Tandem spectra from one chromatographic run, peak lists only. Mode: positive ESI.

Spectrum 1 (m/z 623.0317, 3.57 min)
m/z | 247.9137 | 269.9205 | 287.9326 | 289.9274 | 290.9125 | 291.9254 | 311.9342 | 331.9420 | 333.9365 | 349.9538 | 351.9501 | 352.9335 | 353.9440 | 373.9549 | 393.9620 | 395.9580 | 413.9685 | 415.9641 | 455.9811 | 457.9757 | 475.9891 | 477.9849 | 478.9845 | 540.0034 | 541.0066 | 558.0145 | 623.0311
Abundance | 0.03 | 0.04 | 0.04 | 0.07 | 0.04 | 0.05 | 0.04 | 0.12 | 0.04 | 0.04 | 0.08 | 0.03 | 0.04 | 0.04 | 0.22 | 0.05 | 0.14 | 0.13 | 0.19 | 0.06 | 0.22 | 0.36 | 0.04 | 1.00 | 0.10 | 0.32 | 0.86

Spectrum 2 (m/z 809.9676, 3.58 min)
m/z | 70.0219 | 86.0557 | 101.0327 | 120.0461 | 136.0449 | 183.1244 | 195.0889 | 197.1048 | 198.0992 | 200.1161 | 211.1208 | 215.1179 | 217.1111 | 226.0979 | 228.1130 | 229.1333 | 230.0927 | 244.1094 | 245.0965 | 263.1227 | 264.1241 | 296.1801 | 308.1855 | 340.1452 | 342.1706 | 360.1812 | 361.1837 | 362.1890 | 428.2068 | 459.2527 | 537.2999 | 538.2486 | 583.3237 | 620.3406 | 638.3524 | 639.3621
Abundance | 0.03 | 0.03 | 0.03 | 0.04 | 0.03 | 0.04 | 0.04 | 0.05 | 0.03 | 0.06 | 0.03 | 0.02 | 0.03 | 0.04 | 0.03 | 0.08 | 0.02 | 0.06 | 0.15 | 0.26 | 0.03 | 0.03 | 0.04 | 0.03 | 0.02 | 1.00 | 0.22 | 0.06 | 0.03 | 0.04 | 0.02 | 0.03 | 0.06 | 0.04 | 0.12 | 0.02

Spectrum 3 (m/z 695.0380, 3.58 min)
m/z | 70.0208 | 86.0554 | 120.0470 | 155.0888 | 169.1066 | 173.1012 | 183.0881 | 195.0882 | 197.1055 | 200.1157 | 217.1114 | 228.1132 | 229.1320 | 245.0942 | 246.0977 | 263.1221 | 308.1821 | 314.1710 | 340.1498 | 342.1703 | 355.1508 | 360.1806 | 409.2371 | 427.2659 | 428.2053 | 455.2607 | 456.2628 | 472.2849 | 486.2683 | 537.2996 | 555.3295 | 583.3232 | 584.3254 | 620.3410 | 638.3529 | 639.3554
Abundance | 0.10 | 0.06 | 0.09 | 0.05 | 0.06 | 0.09 | 0.06 | 0.07 | 0.05 | 0.41 | 0.05 | 0.11 | 0.05 | 1.00 | 0.11 | 0.06 | 0.06 | 0.05 | 0.07 | 0.19 | 0.05 | 0.12 | 0.05 | 0.05 | 0.05 | 0.17 | 0.06 | 0.10 | 0.06 | 0.04 | 0.08 | 0.38 | 0.14 | 0.06 | 0.15 | 0.05

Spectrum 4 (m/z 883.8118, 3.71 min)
m/z | 70.0210 | 86.0559 | 115.0529 | 173.1020 | 198.0996 | 199.0849 | 200.1146 | 201.1009 | 226.0974 | 227.0814 | 229.0975 | 243.0885 | 245.0943 | 308.1808 | 312.1532 | 340.1495 | 341.1537 | 344.1695 | 345.1731 | 425.2438 | 426.2451 | 453.2397 | 454.2405 | 455.2534 | 473.2719 | 540.2749 | 583.3235 | 584.3240 | 635.3483 | 636.3470 | 653.3593 | 654.3640 | 816.7702 | 817.1025 | 817.4380 | 817.7744
Abundance | 0.10 | 0.09 | 0.11 | 0.38 | 0.13 | 0.11 | 0.10 | 0.13 | 0.71 | 0.27 | 0.14 | 0.09 | 0.23 | 0.09 | 0.08 | 1.00 | 0.17 | 0.99 | 0.22 | 0.28 | 0.09 | 0.69 | 0.18 | 0.10 | 0.11 | 0.11 | 0.17 | 0.08 | 0.11 | 0.12 | 0.22 | 0.09 | 0.30 | 0.41 | 0.37 | 0.25

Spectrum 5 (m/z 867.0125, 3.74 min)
m/z | 120.0464 | 195.0879 | 197.1046 | 200.1149 | 217.1112 | 227.0826 | 228.1145 | 245.1060 | 279.1548 | 308.1826 | 340.1492 | 342.1690 | 343.1746 | 344.1694 | 345.1741 | 360.1793 | 376.2129 | 377.2164 | 409.2374 | 453.2408 | 455.2571 | 473.2707 | 474.2742 | 475.2759 | 537.2975 | 572.3401 | 583.3218 | 584.3267 | 620.3427 | 638.3525 | 639.3550 | 653.3613 | 834.4756 | 865.4813
Abundance | 0.02 | 0.03 | 0.04 | 0.04 | 0.04 | 0.04 | 0.03 | 0.07 | 0.04 | 0.03 | 0.03 | 0.09 | 0.02 | 0.13 | 0.03 | 0.04 | 0.11 | 0.03 | 0.04 | 0.03 | 0.03 | 1.00 | 0.30 | 0.06 | 0.03 | 0.06 | 0.07 | 0.02 | 0.02 | 0.08 | 0.03 | 0.04 | 0.02 | 0.03

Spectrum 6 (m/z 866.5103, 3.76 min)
m/z | 70.0209 | 120.0469 | 195.0886 | 197.1056 | 200.1156 | 217.1110 | 226.0987 | 227.0813 | 245.1031 | 279.1537 | 296.1821 | 308.1819 | 314.1744 | 340.1493 | 342.1678 | 344.1703 | 360.1823 | 376.2132 | 377.2191 | 409.2335 | 453.2404 | 455.2586 | 473.2705 | 474.2739 | 475.2748 | 537.3019 | 572.3437 | 583.3232 | 620.3395 | 638.3518 | 639.3514 | 653.3620 | 834.4783
Abundance | 0.02 | 0.03 | 0.03 | 0.03 | 0.03 | 0.03 | 0.02 | 0.03 | 0.05 | 0.03 | 0.03 | 0.03 | 0.02 | 0.03 | 0.06 | 0.09 | 0.02 | 0.10 | 0.02 | 0.02 | 0.03 | 0.03 | 1.00 | 0.34 | 0.05 | 0.02 | 0.05 | 0.05 | 0.02 | 0.08 | 0.02 | 0.05 | 0.02

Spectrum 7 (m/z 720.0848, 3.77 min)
m/z | 70.0209 | 86.0562 | 120.0467 | 129.0692 | 136.0431 | 173.1018 | 183.1250 | 197.1051 | 211.1221 | 212.0806 | 217.1111 | 226.0979 | 229.1340 | 230.0945 | 244.1100 | 245.1024 | 256.1273 | 263.1210 | 296.1817 | 340.1502 | 342.1675 | 344.1748 | 360.1792 | 369.2148 | 376.2103 | 391.2272 | 397.2158 | 425.2428 | 453.2375 | 454.2423 | 473.2713 | 474.2713 | 537.2991 | 636.3577 | 638.3495 | 653.3610
Abundance | 0.21 | 0.13 | 0.11 | 0.14 | 0.10 | 0.12 | 0.12 | 0.18 | 0.17 | 0.10 | 0.16 | 0.23 | 0.28 | 0.11 | 0.24 | 0.16 | 0.13 | 0.10 | 0.14 | 0.38 | 0.18 | 0.11 | 0.13 | 0.15 | 0.19 | 0.09 | 0.16 | 0.12 | 0.26 | 0.12 | 1.00 | 0.26 | 0.10 | 0.10 | 0.19 | 0.23

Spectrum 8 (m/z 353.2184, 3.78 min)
m/z | 70.0215 | 84.0387 | 98.9379 | 103.0154 | 110.0350 | 112.0496 | 116.9513 | 120.0461 | 129.0679 | 130.0315 | 131.0529 | 134.9652 | 136.0774 | 137.0626 | 156.0493 | 163.0468 | 168.0483 | 175.0926 | 181.0683 | 185.0482 | 191.0898 | 205.0718 | 221.0845 | 225.0875 | 229.0513 | 232.0854 | 247.0664 | 247.9134 | 251.0386 | 251.1058 | 255.0966 | 331.1010 | 351.2021 | 353.2175
Abundance | 0.09 | 0.07 | 0.08 | 0.06 | 0.10 | 0.03 | 0.07 | 0.11 | 0.07 | 0.06 | 0.03 | 0.05 | 0.03 | 0.03 | 0.06 | 0.03 | 0.03 | 0.03 | 0.04 | 0.04 | 0.04 | 0.04 | 0.03 | 0.03 | 0.04 | 0.04 | 0.04 | 0.06 | 0.03 | 0.03 | 0.03 | 0.03 | 0.07 | 1.00

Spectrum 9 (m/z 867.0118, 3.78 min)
m/z | 116.0360 | 169.1055 | 197.1039 | 200.1160 | 226.0948 | 227.0820 | 229.1331 | 244.1119 | 245.0989 | 279.1574 | 296.1816 | 308.1809 | 326.1945 | 340.1511 | 342.1677 | 344.1698 | 345.1722 | 360.1808 | 376.2122 | 391.2254 | 409.2364 | 453.2400 | 455.2581 | 473.2708 | 474.2741 | 475.2741 | 537.2993 | 572.3438 | 583.3214 | 620.3379 | 638.3542 | 639.3520 | 653.3621 | 654.3677 | 834.4755 | 865.4901
Abundance | 0.03 | 0.04 | 0.04 | 0.04 | 0.03 | 0.04 | 0.03 | 0.03 | 0.09 | 0.04 | 0.06 | 0.04 | 0.03 | 0.05 | 0.08 | 0.10 | 0.03 | 0.03 | 0.11 | 0.03 | 0.03 | 0.05 | 0.04 | 1.00 | 0.27 | 0.06 | 0.04 | 0.04 | 0.04 | 0.03 | 0.11 | 0.03 | 0.08 | 0.03 | 0.03 | 0.03

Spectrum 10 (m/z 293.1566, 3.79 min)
m/z | 70.0219 | 83.0439 | 84.0395 | 86.0560 | 93.0296 | 95.0110 | 95.0457 | 97.0611 | 98.9368 | 107.0506 | 109.0389 | 110.0364 | 120.0474 | 121.0515 | 123.0816 | 129.0668 | 130.0324 | 135.0624 | 136.0668 | 144.0490 | 150.0863 | 151.0928 | 152.0975 | 157.0805 | 161.1040 | 163.0844 | 178.1161 | 179.1243 | 193.1454 | 194.1503 | 291.1759 | 293.1565
Abundance | 0.03 | 0.03 | 0.03 | 0.02 | 0.06 | 0.02 | 0.05 | 0.02 | 0.04 | 0.04 | 0.02 | 0.03 | 0.07 | 0.03 | 0.02 | 0.03 | 0.03 | 0.02 | 0.07 | 0.02 | 0.09 | 0.20 | 0.05 | 0.03 | 0.03 | 0.03 | 0.02 | 0.03 | 1.00 | 0.09 | 0.03 | 0.13

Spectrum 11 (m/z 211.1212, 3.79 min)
m/z | 70.0210 | 81.0268 | 86.0567 | 91.0140 | 95.0217 | 96.0296 | 98.0215 | 110.0334 | 114.0572 | 115.0193 | 116.0222 | 117.0212 | 122.0619 | 123.0213 | 124.0289 | 125.0369 | 137.0397 | 138.0410 | 138.0957 | 139.0921 | 142.0345 | 143.0340 | 153.0368 | 153.0730 | 154.0438 | 155.1253 | 166.0833 | 167.0408 | 167.0902 | 168.0418 | 168.0931 | 169.0472 | 183.0651 | 183.1236 | 209.1420 | 211.1206
Abundance | 0.09 | 0.03 | 0.04 | 0.04 | 0.06 | 0.05 | 0.10 | 0.03 | 0.05 | 0.05 | 0.03 | 0.08 | 0.04 | 1.00 | 0.50 | 0.24 | 0.03 | 0.03 | 0.11 | 0.06 | 0.09 | 0.06 | 0.03 | 0.04 | 0.18 | 0.05 | 0.16 | 0.03 | 0.84 | 0.05 | 0.12 | 0.03 | 0.10 | 0.09 | 0.17 | 0.10

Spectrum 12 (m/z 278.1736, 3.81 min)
m/z | 84.0397 | 91.0145 | 92.0182 | 103.0168 | 105.0328 | 106.0360 | 115.0189 | 117.0348 | 118.0385 | 128.0291 | 129.0367 | 141.0386 | 153.0403 | 155.0560 | 156.0600 | 178.0516 | 179.0589 | 180.0627 | 190.0530 | 191.0607 | 192.0667 | 193.0759 | 202.0533 | 203.0618 | 204.0695 | 205.0776 | 206.0809 | 207.0928 | 216.0708 | 217.0794 | 218.0869 | 219.0902 | 231.0964 | 233.1118 | 234.1154 | 278.1736
Abundance | 0.06 | 0.50 | 0.03 | 0.05 | 0.58 | 0.04 | 0.14 | 0.62 | 0.04 | 0.03 | 0.22 | 0.09 | 0.05 | 0.37 | 0.03 | 0.31 | 0.35 | 0.03 | 0.07 | 1.00 | 0.25 | 0.15 | 0.03 | 0.36 | 0.33 | 0.53 | 0.06 | 0.05 | 0.04 | 0.13 | 0.66 | 0.09 | 0.04 | 0.61 | 0.08 | 0.25

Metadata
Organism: Paenibacillus
Instrument: impact HD
Study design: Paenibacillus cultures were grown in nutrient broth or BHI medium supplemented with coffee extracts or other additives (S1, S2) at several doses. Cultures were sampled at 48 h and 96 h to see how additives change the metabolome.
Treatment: no additive
Material: bacterial culture extract
Time: 96 h
Medium: BHI
Dataset: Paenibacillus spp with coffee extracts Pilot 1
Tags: Paenibacillus, Coffee
MassIVE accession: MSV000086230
